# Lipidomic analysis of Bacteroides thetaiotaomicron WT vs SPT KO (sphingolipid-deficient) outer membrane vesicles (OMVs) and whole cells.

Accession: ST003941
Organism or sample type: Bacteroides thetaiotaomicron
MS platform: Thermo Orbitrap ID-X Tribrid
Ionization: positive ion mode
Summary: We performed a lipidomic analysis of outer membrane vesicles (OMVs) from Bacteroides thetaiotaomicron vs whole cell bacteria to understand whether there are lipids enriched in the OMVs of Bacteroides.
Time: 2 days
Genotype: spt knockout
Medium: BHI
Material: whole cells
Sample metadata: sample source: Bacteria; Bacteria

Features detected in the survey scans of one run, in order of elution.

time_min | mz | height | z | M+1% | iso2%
6.59 | 860.667 | 1.1e5 | 1 | 47 | -
6.60 | 729.404 | 9.5e4 | 1 | 29 | -
6.61 | 712.414 | 1.9e5 | 1 | 37 | -
6.61 | 706.397 | 1.4e5 | 1 | 39 | -
6.61 | 330.699 | 8.2e4 | 2 | 26 | -
6.61 | 680.486 | 6.6e4 | - | - | -
6.61 | 774.385 | 6.5e4 | 1 | 44 | -
6.61 | 720.413 | 4.9e4 | - | - | -
6.61 | 816.641 | 1.3e5 | 1 | 36 | -
6.61 | 382.679 | 5.5e4 | - | - | -
6.62 | 771.466 | 1.1e5 | 1 | 49 | -
6.62 | 419.297 | 5.6e4 | - | - | -
6.63 | 772.615 | 1.2e5 | 1 | 36 | -
6.64 | 536.854 | 6.0e4 | - | - | -
6.64 | 441.314 | 5.9e4 | - | - | -
6.64 | 371.101 | 5.0e4 | - | - | -
6.65 | 441.315 | 1.2e5 | - | - | -
6.65 | 728.589 | 1.1e5 | 1 | 56 | -
6.65 | 456.883 | 5.3e4 | - | - | -
6.66 | 684.562 | 9.7e4 | 1 | 46 | -
6.67 | 459.278 | 4.3e4 | - | - | -
6.67 | 460.363 | 5.2e4 | - | - | -
6.67 | 571.256 | 4.5e4 | - | - | -
6.68 | 628.195 | 1.3e5 | 1 | 49 | 36
6.68 | 640.536 | 8.9e4 | 1 | 48 | -
6.68 | 876.584 | 5.8e4 | - | - | -
6.68 | 450.358 | 5.7e4 | - | - | -
6.69 | 503.268 | 8.4e4 | - | - | -
6.69 | 696.445 | 6.0e4 | - | - | -
6.69 | 606.469 | 1.6e5 | 2 | 63 | -
6.69 | 596.510 | 7.9e4 | - | - | -
6.69 | 578.843 | 4.7e4 | - | - | -
6.70 | 467.410 | 1.4e5 | - | - | -
6.70 | 781.584 | 6.5e4 | - | - | -
6.70 | 546.826 | 4.3e4 | - | - | -
6.71 | 744.466 | 7.3e4 | 1 | 39 | -
6.71 | 552.843 | 4.6e4 | 1 | 25 | -
6.71 | 727.440 | 8.8e4 | 1 | 55 | -
6.71 | 552.484 | 5.1e4 | 1 | 40 | -
6.72 | 875.580 | 1.1e5 | - | - | -
6.72 | 517.284 | 4.4e4 | - | - | -
6.73 | 478.372 | 1.1e5 | - | - | -
6.73 | 444.307 | 8.2e4 | - | - | -
6.73 | 692.487 | 4.9e4 | - | - | -
6.73 | 468.413 | 4.3e4 | - | - | -
6.74 | 642.413 | 4.5e4 | - | - | -
6.75 | 638.439 | 1.7e5 | 1 | 44 | -
6.75 | 782.085 | 6.1e4 | 2 | 58 | -
6.75 | 475.270 | 4.8e4 | - | - | -
6.77 | 441.281 | 1.1e5 | - | - | -
6.77 | 652.419 | 7.3e4 | - | - | -
6.77 | 654.417 | 1.3e5 | 1 | 33 | -
6.77 | 550.870 | 4.6e4 | - | - | -
6.78 | 560.504 | 4.9e4 | 3 | 67 | -
6.79 | 441.283 | 6.7e4 | - | - | -
6.81 | 324.893 | 1.5e5 | - | - | -
6.83 | 489.313 | 2.0e5 | 1 | 31 | -
6.83 | 348.881 | 4.3e4 | 1 | 30 | -
6.87 | 454.851 | 9.6e4 | - | - | -
6.88 | 616.395 | 7.2e4 | 1 | 37 | -
6.88 | 453.394 | 5.4e4 | - | - | -
6.89 | 635.991 | 9.7e4 | - | - | -
6.89 | 599.428 | 5.9e4 | 1 | 41 | -
6.89 | 694.502 | 6.3e4 | 1 | 39 | -
6.89 | 461.316 | 4.7e4 | - | - | -
6.91 | 471.287 | 1.3e5 | 1 | 30 | -
6.91 | 785.482 | 1.5e5 | 1 | 43 | 13
6.91 | 810.605 | 5.2e4 | 2 | 83 | -
6.92 | 635.489 | 1.5e5 | 1 | 30 | -
6.92 | 576.324 | 5.4e4 | - | - | -
6.93 | 887.637 | 8.3e4 | 1 | 69 | -
6.93 | 491.384 | 5.5e4 | - | - | -
6.94 | 875.628 | 8.4e4 | - | - | -
6.95 | 785.419 | 5.6e4 | 1 | 41 | -
6.95 | 763.437 | 1.9e5 | 1 | 41 | -
6.95 | 779.402 | 1.8e5 | 1 | 49 | 10
6.95 | 847.390 | 8.5e4 | - | - | -
6.97 | 581.279 | 4.2e4 | - | - | -
6.98 | 710.461 | 6.5e4 | - | - | -
6.99 | 504.838 | 6.3e4 | - | - | -
7.01 | 530.837 | 5.4e4 | - | - | -
7.02 | 704.381 | 4.2e4 | - | - | -
7.04 | 383.331 | 5.9e4 | 1 | 29 | -
7.04 | 577.444 | 1.1e5 | 1 | 33 | -
7.04 | 436.851 | 5.6e4 | - | - | -
7.04 | 656.429 | 4.9e4 | 1 | 42 | -
7.04 | 674.437 | 4.4e4 | - | - | -
7.06 | 406.896 | 1.3e5 | - | - | -
7.07 | 338.909 | 2.0e5 | - | - | -
7.08 | 510.855 | 4.9e4 | - | - | -
7.08 | 481.320 | 4.5e4 | - | - | -
7.11 | 478.839 | 6.3e4 | - | - | -
7.12 | 668.432 | 6.3e4 | 1 | 42 | -
7.12 | 362.339 | 1.5e5 | 1 | 22 | -
7.12 | 664.510 | 1.1e5 | 2 | 65 | -
7.12 | 248.966 | 5.0e4 | - | - | -
7.13 | 332.892 | 1.6e5 | - | - | -
7.13 | 521.258 | 7.8e4 | - | - | -
7.14 | 799.498 | 8.5e4 | 1 | 34 | -
7.15 | 477.325 | 5.4e4 | - | - | -
7.16 | 479.371 | 5.5e4 | - | - | -
7.16 | 706.502 | 5.4e4 | - | - | -
7.17 | 631.414 | 7.7e4 | - | - | -
7.17 | 334.865 | 4.4e4 | - | - | -
7.17 | 782.351 | 4.2e4 | 1 | 42 | -
7.18 | 714.363 | 1.2e5 | 1 | 35 | -
7.18 | 646.376 | 9.2e4 | 1 | 54 | -
7.18 | 579.460 | 5.1e4 | 1 | 52 | -
7.19 | 630.411 | 2.3e5 | - | - | -
7.19 | 467.410 | 1.3e5 | 1 | 29 | -
7.19 | 620.429 | 1.1e5 | 1 | 40 | -
7.19 | 537.413 | 1.1e5 | 1 | 44 | -
7.19 | 670.444 | 8.2e4 | 1 | 42 | -
7.19 | 652.393 | 8.1e4 | 1 | 34 | -
7.19 | 692.381 | 7.5e4 | 1 | 49 | -
7.19 | 706.397 | 5.3e4 | 1 | 38 | -
7.20 | 498.346 | 2.2e5 | 1 | 31 | -
7.20 | 921.610 | 1.1e5 | 1 | 70 | -
7.20 | 463.309 | 1.0e5 | 1 | 26 | -
7.20 | 495.335 | 5.2e4 | - | - | -
7.20 | 650.475 | 4.3e4 | - | - | -
7.20 | 519.275 | 5.7e4 | - | - | -
7.20 | 888.641 | 5.5e4 | - | - | -
7.21 | 509.351 | 6.3e4 | - | - | -
7.22 | 505.299 | 9.3e4 | - | - | -
7.22 | 388.355 | 1.8e5 | 1 | 27 | -
7.22 | 887.638 | 7.6e4 | - | - | -
7.23 | 799.435 | 1.6e5 | 1 | 41 | 11
7.23 | 878.395 | 4.5e4 | - | - | -
7.24 | 861.405 | 2.2e5 | 1 | 40 | 12
7.24 | 923.376 | 9.8e4 | 1 | 61 | -
7.24 | 875.421 | 9.6e4 | 1 | 40 | -
7.24 | 929.393 | 7.2e4 | 1 | 53 | -
7.24 | 937.391 | 6.9e4 | 1 | 47 | -
7.24 | 943.408 | 5.1e4 | 1 | 40 | -
7.24 | 1005.378 | 4.5e4 | - | - | -
7.25 | 535.434 | 6.1e4 | 1 | 34 | -
7.25 | 661.479 | 5.6e4 | 1 | 59 | -
7.26 | 599.463 | 1.8e5 | 1 | 46 | -
7.26 | 540.426 | 1.3e5 | 1 | 34 | -
7.26 | 664.455 | 5.0e4 | 1 | 37 | -
7.27 | 657.505 | 5.0e4 | 1 | 58 | -
7.28 | 694.033 | 6.4e4 | 2 | 52 | -
7.30 | 702.432 | 7.3e4 | 1 | 43 | -
7.30 | 456.864 | 6.5e4 | - | - | -
7.30 | 288.922 | 1.1e5 | - | - | -
7.31 | 718.397 | 7.2e4 | 1 | 46 | -
7.31 | 740.379 | 5.4e4 | - | - | -
7.32 | 749.481 | 4.6e4 | - | - | -
7.33 | 682.448 | 1.8e5 | 1 | 34 | -
7.33 | 449.360 | 9.1e4 | 1 | 28 | -
7.33 | 693.531 | 7.1e4 | - | - | -
7.34 | 427.378 | 7.0e4 | 1 | 37 | 68
7.34 | 470.840 | 6.1e4 | - | - | -
7.34 | 688.453 | 5.3e4 | - | - | -
7.34 | 469.365 | 4.9e4 | 2 | 36 | -
7.35 | 312.910 | 4.4e4 | - | - | -
7.36 | 553.390 | 9.3e4 | 1 | 34 | -
7.37 | 591.460 | 4.9e4 | 1 | 51 | -
7.38 | 417.870 | 4.4e4 | - | - | -
7.38 | 512.431 | 1.4e5 | 1 | 34 | -
7.38 | 386.864 | 1.3e5 | - | - | -
7.39 | 464.823 | 4.2e4 | - | - | -
7.40 | 442.868 | 9.3e4 | - | - | -
7.40 | 440.894 | 5.8e4 | - | - | -
7.40 | 380.897 | 4.6e4 | - | - | -
7.41 | 570.473 | 6.8e4 | 1 | 44 | -
7.42 | 846.353 | 4.3e4 | - | - | -
7.42 | 734.396 | 8.2e4 | 1 | 39 | -
7.42 | 549.413 | 6.9e4 | 1 | 26 | -
7.42 | 900.325 | 5.6e4 | 1 | 46 | -
7.42 | 908.323 | 5.5e4 | 1 | 37 | -
7.42 | 813.513 | 5.4e4 | 1 | 53 | -
7.43 | 720.413 | 2.0e5 | 1 | 32 | -
7.43 | 742.395 | 1.8e5 | 1 | 39 | -
7.43 | 796.366 | 1.3e5 | 1 | 41 | -
7.43 | 1243.881 | 1.0e5 | 1 | 79 | 32
7.43 | 681.887 | 8.2e4 | - | - | -
7.43 | 764.350 | 8.1e4 | 1 | 43 | -
7.43 | 832.338 | 8.0e4 | 1 | 44 | -
7.43 | 663.400 | 6.2e4 | 2 | 55 | -
7.43 | 670.395 | 6.1e4 | 2 | 88 | -
7.43 | 864.354 | 4.7e4 | - | - | -
7.44 | 790.349 | 1.7e5 | 1 | 46 | -
7.44 | 641.418 | 1.1e5 | 2 | 82 | -
7.44 | 804.365 | 1.1e5 | 1 | 37 | -
7.44 | 810.382 | 9.8e4 | 1 | 38 | -
7.44 | 745.369 | 8.9e4 | 1 | 27 | -
7.44 | 858.337 | 7.5e4 | 1 | 42 | -
7.44 | 723.387 | 7.4e4 | 1 | 26 | -
7.44 | 872.353 | 7.0e4 | 1 | 42 | -
7.44 | 652.410 | 6.7e4 | 2 | 64 | -
7.44 | 720.517 | 6.6e4 | 1 | 51 | -
7.44 | 681.386 | 5.8e4 | - | - | -
7.44 | 894.308 | 4.8e4 | 1 | 63 | -
7.44 | 349.673 | 5.7e4 | - | - | -
7.45 | 702.214 | 1.4e5 | 1 | 57 | 35
7.46 | 593.475 | 7.5e4 | 1 | 37 | -
7.46 | 453.394 | 6.6e4 | - | - | -
7.46 | 911.695 | 6.3e4 | 1 | 48 | -
7.46 | 488.431 | 5.6e4 | - | - | -
7.47 | 483.345 | 6.4e4 | 1 | 41 | -
7.48 | 634.445 | 2.1e5 | 1 | 33 | -
7.48 | 734.533 | 4.9e4 | - | - | -
7.48 | 461.363 | 4.6e4 | - | - | -
7.49 | 622.475 | 4.3e4 | - | - | -
7.50 | 569.454 | 5.9e4 | - | - | -
7.50 | 722.553 | 4.8e4 | 2 | 75 | -
7.50 | 552.197 | 5.0e4 | - | - | -
7.50 | 754.906 | 4.7e4 | 2 | 66 | -
7.50 | 1005.379 | 4.3e4 | - | - | -
7.51 | 951.407 | 1.0e5 | 1 | 50 | -
7.51 | 807.936 | 4.5e4 | - | - | -
7.51 | 889.437 | 1.7e5 | 1 | 39 | -
7.51 | 937.392 | 1.6e5 | 1 | 45 | 17
7.51 | 810.442 | 1.0e5 | 2 | 82 | -
7.51 | 957.424 | 6.9e4 | 1 | 48 | -
7.51 | 881.438 | 5.8e4 | 1 | 38 | -
7.51 | 788.461 | 5.4e4 | 2 | 99 | -
7.51 | 828.428 | 5.2e4 | 2 | 88 | -
7.51 | 799.451 | 4.5e4 | 2 | 122 | -
7.51 | 867.454 | 4.3e4 | 1 | 35 | -
7.52 | 943.409 | 1.1e5 | 1 | 42 | -
7.52 | 505.290 | 1.1e5 | 1 | 30 | -
7.52 | 684.460 | 8.1e4 | 1 | 46 | -
7.52 | 549.449 | 7.2e4 | 1 | 46 | -
7.53 | 892.411 | 7.2e4 | 1 | 34 | -
7.53 | 979.380 | 7.0e4 | 1 | 56 | -
7.53 | 866.470 | 4.5e4 | - | - | -
7.53 | 527.272 | 4.2e4 | - | - | -
7.53 | 595.468 | 9.2e4 | 1 | 38 | -
7.53 | 521.457 | 4.2e4 | - | - | -
7.54 | 635.461 | 1.7e5 | 1 | 39 | -
7.54 | 651.426 | 1.2e5 | 1 | 36 | -
7.54 | 630.505 | 7.2e4 | 1 | 49 | -
7.54 | 719.414 | 6.2e4 | - | - | -
7.56 | 298.894 | 5.2e4 | - | - | -
7.57 | 680.486 | 2.5e5 | 1 | 42 | 8
7.57 | 642.211 | 4.9e4 | 1 | 49 | -
7.58 | 732.413 | 1.1e5 | 1 | 37 | -
7.58 | 716.448 | 1.1e5 | 1 | 36 | -
7.58 | 754.395 | 6.9e4 | - | - | -
7.59 | 569.385 | 1.6e5 | 1 | 31 | -
7.59 | 564.429 | 7.2e4 | 1 | 33 | -
7.61 | 460.868 | 6.1e4 | - | - | -
7.61 | 366.882 | 4.2e4 | - | - | -
7.61 | 364.908 | 8.7e4 | - | - | -
7.61 | 555.402 | 5.2e4 | 1 | 37 | -
7.61 | 360.864 | 4.4e4 | - | - | -
7.63 | 584.489 | 5.9e4 | 1 | 41 | -
7.64 | 636.491 | 4.5e4 | - | - | -
7.65 | 605.476 | 4.9e4 | 1 | 62 | -
7.67 | 694.502 | 5.7e4 | 1 | 44 | -
7.67 | 564.394 | 4.5e4 | - | - | -
7.67 | 696.464 | 1.0e5 | 1 | 47 | -
7.69 | 509.351 | 5.8e4 | - | - | -
7.70 | 748.412 | 1.2e5 | 1 | 34 | -
7.70 | 759.385 | 1.2e5 | 1 | 56 | -
7.70 | 567.406 | 9.7e4 | 1 | 39 | -
7.70 | 734.533 | 5.9e4 | 1 | 51 | -
7.71 | 356.681 | 1.1e5 | 2 | 32 | -
7.71 | 872.353 | 9.3e4 | 1 | 53 | -
7.71 | 821.356 | 6.8e4 | - | - | -
7.71 | 1335.854 | 6.0e4 | - | - | -
7.71 | 379.684 | 5.3e4 | - | - | -
7.71 | 491.340 | 5.2e4 | - | - | -
7.71 | 827.373 | 5.2e4 | - | - | -
7.71 | 708.401 | 5.2e4 | - | - | -
7.71 | 477.325 | 4.9e4 | - | - | -
7.71 | 1003.125 | 4.6e4 | 2 | 125 | -
7.71 | 784.383 | 4.6e4 | - | - | -
7.71 | 1293.895 | 2.4e5 | 1 | 87 | 27
7.71 | 810.382 | 2.4e5 | 1 | 34 | 12
7.71 | 695.402 | 2.0e5 | 2 | 83 | -
7.71 | 677.416 | 1.9e5 | 2 | 66 | -
7.71 | 818.381 | 1.7e5 | 1 | 48 | -
7.71 | 1337.858 | 1.7e5 | 1 | 86 | 26
7.71 | 684.410 | 1.7e5 | 2 | 99 | -
7.71 | 1040.127 | 1.4e5 | 2 | 70 | -
7.71 | 778.366 | 1.3e5 | 1 | 35 | -
7.71 | 846.353 | 1.3e5 | 1 | 47 | -
7.71 | 1315.877 | 1.2e5 | 1 | 65 | -
7.71 | 824.398 | 1.2e5 | 1 | 53 | -
7.71 | 711.409 | 1.1e5 | 2 | 78 | -
7.71 | 886.368 | 1.1e5 | 1 | 45 | -
7.71 | 1006.133 | 9.8e4 | 2 | 110 | -
7.71 | 995.142 | 9.7e4 | 2 | 105 | -
7.71 | 973.160 | 9.5e4 | 2 | 111 | -
7.71 | 984.151 | 9.2e4 | 2 | 133 | -
7.71 | 745.403 | 8.8e4 | - | - | -
7.71 | 379.249 | 8.8e4 | - | - | -
7.71 | 1335.352 | 8.3e4 | - | - | -
7.71 | 914.341 | 8.1e4 | 1 | 42 | -
7.71 | 860.369 | 8.0e4 | - | - | -
7.71 | 1331.842 | 7.8e4 | 1 | 80 | -
7.71 | 548.429 | 7.3e4 | - | - | -
7.71 | 908.324 | 7.1e4 | 1 | 55 | -
7.71 | 922.339 | 6.6e4 | 1 | 71 | -
7.71 | 742.896 | 6.4e4 | - | - | -
7.71 | 1009.142 | 6.4e4 | 2 | 113 | -
7.71 | 998.150 | 6.1e4 | - | - | -
7.71 | 765.402 | 5.5e4 | - | - | -
7.71 | 888.341 | 5.5e4 | 1 | 85 | -
7.71 | 1057.672 | 5.3e4 | 2 | 84 | -
7.71 | 749.401 | 5.3e4 | 2 | 108 | -
7.71 | 1043.135 | 5.0e4 | 2 | 64 | -
7.71 | 732.366 | 4.9e4 | - | - | -
7.71 | 763.389 | 4.8e4 | 2 | 99 | -
7.71 | 726.387 | 4.8e4 | 2 | 102 | -
7.72 | 737.403 | 1.0e5 | 1 | 44 | -
7.72 | 694.513 | 9.1e4 | 1 | 36 | -
7.72 | 1309.860 | 8.3e4 | - | - | -
7.72 | 563.428 | 8.3e4 | - | - | -
7.72 | 878.369 | 8.0e4 | 1 | 51 | -
7.72 | 900.383 | 6.0e4 | 1 | 35 | -
7.72 | 1369.345 | 5.8e4 | - | - | -
7.72 | 928.357 | 5.6e4 | - | - | -
7.72 | 1075.124 | 5.3e4 | - | - | -
7.72 | 659.288 | 5.0e4 | - | - | -
7.72 | 747.381 | 4.9e4 | 2 | 84 | -
7.72 | 1074.120 | 4.8e4 | - | - | -
7.73 | 607.491 | 6.5e4 | - | - | -
7.73 | 750.389 | 6.2e4 | - | - | -
7.73 | 271.227 | 5.1e4 | - | - | -
7.74 | 619.491 | 5.6e4 | - | - | -
7.74 | 750.937 | 5.4e4 | - | - | -
7.74 | 1440.937 | 4.5e4 | 1 | 90 | -
7.74 | 1456.901 | 4.3e4 | 1 | 76 | -
7.75 | 728.955 | 1.4e5 | 2 | 74 | -
7.75 | 521.258 | 1.2e5 | 1 | 32 | -
7.75 | 768.923 | 9.2e4 | 2 | 86 | -
7.75 | 812.565 | 4.9e4 | - | - | -
7.75 | 757.932 | 4.8e4 | 2 | 103 | -
7.75 | 951.407 | 1.7e5 | 1 | 47 | -
7.75 | 965.423 | 1.3e5 | 1 | 40 | -
7.75 | 824.458 | 1.1e5 | 2 | 62 | -
7.75 | 485.420 | 6.5e4 | - | - | -
7.75 | 1019.395 | 5.2e4 | - | - | -
7.75 | 881.470 | 4.3e4 | - | - | -
7.75 | 381.298 | 4.2e4 | - | - | -
7.76 | 299.258 | 1.2e5 | 1 | 32 | -
7.76 | 1418.955 | 1.1e5 | 1 | 72 | -
7.76 | 813.467 | 5.4e4 | 2 | 108 | -
7.76 | 821.951 | 5.4e4 | - | - | -
7.76 | 1262.948 | 4.9e4 | 1 | 95 | -
7.76 | 842.443 | 4.7e4 | 2 | 101 | -
7.76 | 879.407 | 4.3e4 | - | - | -
7.77 | 957.424 | 1.0e5 | 1 | 48 | -
7.77 | 569.418 | 9.5e4 | 1 | 39 | -
7.77 | 243.196 | 6.8e4 | - | - | -
7.77 | 739.946 | 6.3e4 | 2 | 93 | -
7.77 | 743.446 | 5.6e4 | 2 | 66 | -
7.77 | 630.504 | 5.2e4 | - | - | -
7.77 | 903.452 | 1.5e5 | 1 | 45 | -
7.77 | 519.402 | 9.7e4 | 1 | 30 | -
7.77 | 991.816 | 7.5e4 | 1 | 58 | -
7.77 | 971.440 | 7.4e4 | - | - | -
7.77 | 802.476 | 7.2e4 | 2 | 108 | -
7.77 | 563.465 | 6.8e4 | 1 | 55 | -
7.77 | 560.489 | 6.1e4 | - | - | -
7.77 | 880.487 | 5.4e4 | - | - | -
7.77 | 993.395 | 5.0e4 | 1 | 81 | -
7.77 | 895.454 | 5.0e4 | - | - | -
7.78 | 662.500 | 1.7e5 | 1 | 53 | -
7.78 | 925.711 | 9.7e4 | 1 | 66 | 23
7.78 | 906.427 | 7.6e4 | - | - | -
7.78 | 313.274 | 5.8e4 | - | - | -
7.78 | 650.951 | 4.7e4 | - | - | -
7.79 | 698.476 | 1.6e5 | 1 | 53 | -
7.79 | 368.389 | 5.6e4 | - | - | -
7.79 | 285.242 | 4.8e4 | - | - | -
7.80 | 684.482 | 4.7e4 | - | - | -
7.81 | 801.417 | 8.0e4 | 1 | 45 | -
7.81 | 809.415 | 6.8e4 | 1 | 57 | -
7.81 | 837.388 | 4.3e4 | - | - | -
7.82 | 733.429 | 2.0e5 | - | - | -
7.82 | 671.459 | 1.7e5 | 1 | 34 | -
7.82 | 795.400 | 9.1e4 | 1 | 41 | -
7.82 | 747.445 | 7.0e4 | 1 | 35 | -
7.82 | 750.420 | 5.5e4 | - | - | -
7.82 | 815.432 | 4.2e4 | 1 | 74 | -
7.83 | 730.463 | 8.7e4 | 1 | 38 | -
7.83 | 746.428 | 8.4e4 | 1 | 41 | -
7.83 | 768.410 | 5.1e4 | - | - | -
7.83 | 734.533 | 7.7e4 | 1 | 50 | -
7.85 | 694.502 | 1.9e5 | 1 | 44 | -
7.85 | 442.868 | 8.4e4 | - | - | -
7.85 | 460.868 | 5.3e4 | - | - | -
7.86 | 478.839 | 5.6e4 | - | - | -
7.87 | 426.879 | 7.4e4 | - | - | -
7.87 | 484.856 | 5.6e4 | - | - | -
7.87 | 667.562 | 5.1e4 | - | - | -
7.87 | 380.897 | 4.8e4 | - | - | -
7.87 | 474.884 | 8.1e4 | - | - | -
7.87 | 504.838 | 6.4e4 | - | - | -
7.87 | 572.825 | 4.6e4 | - | - | -
7.87 | 360.864 | 4.3e4 | - | - | -
7.88 | 420.912 | 6.7e4 | - | - | -
7.88 | 374.880 | 6.1e4 | - | - | -
7.88 | 597.484 | 6.1e4 | 1 | 46 | -
